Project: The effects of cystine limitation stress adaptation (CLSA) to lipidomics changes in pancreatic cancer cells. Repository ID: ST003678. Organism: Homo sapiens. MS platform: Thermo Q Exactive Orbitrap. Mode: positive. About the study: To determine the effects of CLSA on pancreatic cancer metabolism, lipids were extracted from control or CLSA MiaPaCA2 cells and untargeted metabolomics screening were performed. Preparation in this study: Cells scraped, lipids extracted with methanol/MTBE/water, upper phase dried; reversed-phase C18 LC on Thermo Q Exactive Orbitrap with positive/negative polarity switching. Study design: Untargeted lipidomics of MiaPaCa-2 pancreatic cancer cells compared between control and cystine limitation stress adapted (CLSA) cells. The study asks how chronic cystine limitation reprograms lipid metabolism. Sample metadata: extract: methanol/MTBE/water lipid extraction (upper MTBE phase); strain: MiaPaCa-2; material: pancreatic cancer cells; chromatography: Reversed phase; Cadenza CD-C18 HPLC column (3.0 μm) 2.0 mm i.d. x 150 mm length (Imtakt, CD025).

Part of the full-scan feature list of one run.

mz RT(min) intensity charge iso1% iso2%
328.2845 2.17 3.4e6 1 20 -
149.0234 2.17 3.0e6 - - -
319.1863 2.17 3.0e6 - - -
255.1955 2.17 2.9e6 - - -
474.2852 2.17 2.7e6 - - -
192.1382 2.17 2.6e6 - - -
207.1745 2.17 2.5e6 - - -
386.2902 2.17 2.4e6 - - -
320.2948 2.17 2.3e6 - - -
223.0957 2.17 1.9e6 - - -
316.2846 2.17 1.9e6 - - -
271.1903 2.17 1.8e6 - - -
344.3159 2.17 1.6e6 - - -
277.1426 2.17 1.5e6 - - -
239.1641 2.17 1.2e6 - - -
199.1694 2.17 1.2e6 - - -
430.3166 2.17 1.1e6 - - -
558.4209 2.17 1.1e6 - - -
405.2680 2.17 4.2e5 - - -
516.3325 2.22 4.9e6 - - -
396.2745 2.22 4.8e6 - - -
360.2745 2.22 3.1e6 - - -
354.2275 2.22 3.1e6 - - -
228.0148 2.22 3.0e6 - - -
344.2796 2.22 3.0e6 - - -
340.2119 2.22 2.6e6 - - -
362.2538 2.22 2.4e6 - - -
382.2589 2.22 2.4e6 - - -
257.1747 2.22 2.3e6 - - -
225.1485 2.22 1.8e6 - - -
368.2433 2.22 1.7e6 - - -
388.3059 2.22 1.6e6 - - -
360.2017 2.22 1.5e6 - - -
420.3320 2.22 1.3e6 - - -
311.1848 2.22 1.3e6 - - -
230.2115 2.22 1.2e6 - - -
404.3008 2.22 1.2e6 - - -
360.3109 2.22 1.1e6 - - -
368.3160 2.22 1.0e6 - - -
416.3371 2.22 1.0e6 - - -
412.3421 2.22 9.6e5 - - -
313.2006 2.22 9.1e5 - - -
354.3002 2.22 8.7e5 - - -
428.3370 2.22 8.1e5 - - -
422.2749 2.22 7.7e5 - - -
392.3006 2.22 7.2e5 - - -
376.1966 2.22 6.6e5 - - -
242.2113 2.22 6.5e5 - - -
378.2850 2.22 5.8e5 - - -
262.2013 2.28 3.8e6 - - -
416.3008 2.28 2.1e6 - - -
294.2275 2.28 2.0e6 - - -
233.1748 2.28 1.7e6 - - -
394.2590 2.28 1.7e6 - - -
298.2741 2.28 1.7e6 - - -
213.1849 2.28 1.7e6 - - -
250.2013 2.28 1.4e6 - - -
400.3059 2.28 1.3e6 - - -
376.3057 2.28 1.3e6 - - -
362.2903 2.28 1.3e6 - - -
402.3214 2.28 1.3e6 - - -
285.2061 2.28 1.2e6 - - -
366.2276 2.28 1.0e6 - - -
297.2060 2.28 9.3e5 - - -
380.2432 2.28 9.2e5 - - -
334.2951 2.28 9.1e5 - - -
311.2216 2.28 5.5e5 - - -
458.3473 2.28 5.4e5 - - -
476.2856 2.28 5.1e5 - - -
520.3486 2.28 4.9e5 - - -
486.3791 2.28 4.8e5 - - -
396.2228 2.28 4.6e5 - - -
324.1805 2.33 3.5e6 - - -
356.3160 2.33 3.1e6 1 21 -
285.1056 2.33 3.0e6 - - -
227.2006 2.33 2.8e6 - - -
386.3266 2.33 2.7e6 - - -
358.2951 2.33 2.6e6 1 23 -
372.3109 2.33 2.4e6 - - -
408.2744 2.33 1.7e6 - - -
352.2119 2.33 1.3e6 - - -
358.3316 2.33 1.1e6 - - -
172.1697 2.33 1.1e6 - - -
390.3212 2.33 1.1e6 - - -
414.3214 2.33 1.0e6 - - -
442.3529 2.33 9.8e5 - - -
229.1798 2.33 9.4e5 - - -
340.3574 2.33 9.3e5 - - -
239.2005 2.33 6.5e5 - - -
298.2377 2.33 6.4e5 - - -
436.2691 2.33 6.1e5 - - -
253.2161 2.33 5.7e5 - - -
464.2854 2.33 5.4e5 - - -
271.2267 2.33 5.1e5 - - -
426.3208 2.33 5.0e5 - - -
448.3271 2.33 4.5e5 - - -
436.2908 2.33 4.2e5 - - -
406.3164 2.33 3.9e5 - - -
409.2809 2.39 4.0e6 1 28 -
400.3422 2.39 3.7e6 1 26 -
